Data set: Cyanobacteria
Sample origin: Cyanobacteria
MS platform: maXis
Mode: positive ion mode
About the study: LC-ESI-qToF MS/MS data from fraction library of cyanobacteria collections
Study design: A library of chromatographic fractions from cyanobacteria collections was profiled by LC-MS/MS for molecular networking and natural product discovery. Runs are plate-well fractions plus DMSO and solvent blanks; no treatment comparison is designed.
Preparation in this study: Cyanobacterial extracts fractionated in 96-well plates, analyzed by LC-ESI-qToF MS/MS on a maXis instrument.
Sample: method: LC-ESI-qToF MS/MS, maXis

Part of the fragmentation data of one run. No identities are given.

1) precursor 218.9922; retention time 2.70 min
105.072 37
153.051 33
175.966 30
178.050 32
180.028 30
196.047 33
196.954 38
197.056 30
206.053 30
217.105 100

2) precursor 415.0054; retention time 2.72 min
139.072 10
169.027 12
180.066 12
206.905 10
217.102 12
219.100 100
220.103 16
255.121 10
337.143 11
413.265 23

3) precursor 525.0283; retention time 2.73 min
185.116 85
235.083 92
270.046 98
323.082 82
335.115 83
376.671 100
389.254 87
421.129 88
428.929 93
523.307 83

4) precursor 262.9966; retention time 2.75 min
121.023 9
158.063 8
179.075 9
185.115 100
186.118 11
201.131 8
220.104 19
229.125 11
240.089 9
261.130 22

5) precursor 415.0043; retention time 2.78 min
133.066 8
197.127 6
219.099 100
220.098 14
235.101 6
237.110 10
253.105 9
295.149 6
314.868 6
379.198 6

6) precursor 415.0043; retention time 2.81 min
125.060 16
219.100 100
220.101 18
237.110 31
253.107 18
301.277 19
344.201 12
377.131 16
412.321 13
413.262 19

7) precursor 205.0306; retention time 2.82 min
121.065 43
138.092 34
148.124 19
154.046 25
162.975 28
165.027 19
178.123 100
182.991 21
186.046 20
189.084 23

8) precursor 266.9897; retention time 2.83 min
107.085 80
191.071 59
219.115 46
223.132 62
231.135 51
247.128 100
249.114 57
249.148 64
265.099 71
265.141 91

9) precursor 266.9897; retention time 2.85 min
109.070 38
109.108 36
142.078 38
157.102 49
169.101 43
191.072 39
231.139 51
249.149 56
250.148 37
265.141 100

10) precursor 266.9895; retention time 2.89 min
109.098 70
137.060 80
193.083 91
194.089 56
209.082 61
225.113 100
233.152 60
249.146 64
251.201 66
265.141 56

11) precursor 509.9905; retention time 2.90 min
164.107 61
165.107 13
178.123 100
179.127 12
189.057 13
267.130 12
300.999 14
301.144 13
353.081 13
508.305 12

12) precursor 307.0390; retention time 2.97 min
109.067 19
109.102 100
110.105 19
127.113 20
137.100 19
151.076 58
152.079 17
289.180 50
305.135 57
305.173 56

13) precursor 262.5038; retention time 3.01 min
133.065 14
135.082 10
137.060 22
161.060 15
173.031 10
178.123 34
179.070 17
188.053 100
224.128 29
240.103 55

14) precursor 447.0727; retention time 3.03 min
155.073 75
159.971 79
175.075 82
239.110 72
322.296 79
373.122 79
394.222 74
445.166 100
445.215 76
445.274 99

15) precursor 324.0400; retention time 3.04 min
108.080 91
130.067 85
166.065 88
181.083 83
188.131 93
215.089 93
216.112 93
218.053 88
269.125 97
303.100 100

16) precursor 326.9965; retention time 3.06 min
105.072 55
108.084 54
125.095 49
250.118 52
261.073 51
273.184 64
291.189 100
311.223 53
312.207 49
324.200 86

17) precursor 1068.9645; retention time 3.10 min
163.110 4
341.130 21
342.131 5
346.171 4
419.224 5
546.238 100
547.240 37
548.238 13
549.244 5
563.203 5

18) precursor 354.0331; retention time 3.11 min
206.122 49
215.147 62
232.166 56
236.033 44
267.079 44
277.137 46
290.210 100
291.210 58
351.211 45
352.216 98

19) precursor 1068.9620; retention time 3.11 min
341.129 20
342.137 11
425.176 6
546.239 100
547.243 54
547.310 5
548.240 7
550.229 4

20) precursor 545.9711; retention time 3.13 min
163.099 13
178.123 100
295.088 8
321.178 8
324.121 11
341.134 23
407.274 8
490.711 8
543.282 10
544.207 9

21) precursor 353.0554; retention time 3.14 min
175.138 36
178.121 40
188.054 42
189.129 29
192.047 38
221.151 29
258.140 32
295.166 30
334.193 45
351.217 100

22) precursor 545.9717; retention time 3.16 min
178.123 100
179.126 46
227.111 24
295.087 33
327.108 25
341.126 68
364.242 26
427.134 24
487.247 30
543.254 29

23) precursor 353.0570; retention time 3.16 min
121.102 25
132.058 23
137.062 39
155.093 28
218.165 23
221.132 23
300.162 23
351.124 23
351.175 31
351.211 100

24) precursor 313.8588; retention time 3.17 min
268.992 50
271.949 58
280.989 89
282.000 76
298.986 51
300.975 89
302.970 100
309.022 54
310.024 69
312.216 52

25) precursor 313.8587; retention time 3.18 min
169.101 32
185.127 49
190.112 55
230.107 46
266.971 40
295.226 50
296.021 32
302.973 100
310.024 33
312.202 38

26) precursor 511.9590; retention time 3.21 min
148.999 64
160.109 93
173.095 73
178.130 87
248.027 66
358.122 100
400.244 78
424.054 67
473.658 68
509.219 67

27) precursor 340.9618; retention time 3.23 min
122.108 66
149.026 69
223.988 97
224.921 56
240.228 100
266.118 61
271.169 56
281.097 56
321.250 61
339.216 87

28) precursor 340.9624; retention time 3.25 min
181.119 85
223.129 94
223.985 73
258.148 71
261.111 91
273.093 81
279.096 78
302.196 74
338.169 99
339.177 100

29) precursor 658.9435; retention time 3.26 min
93.908 8
276.190 7
319.155 7
339.171 14
341.130 100
342.130 30
381.235 8
577.332 7
613.310 7
657.248 9

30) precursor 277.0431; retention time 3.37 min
124.113 58
128.066 57
155.115 56
156.984 57
215.146 100
216.138 61
252.090 56
256.167 58
262.252 78
275.121 61
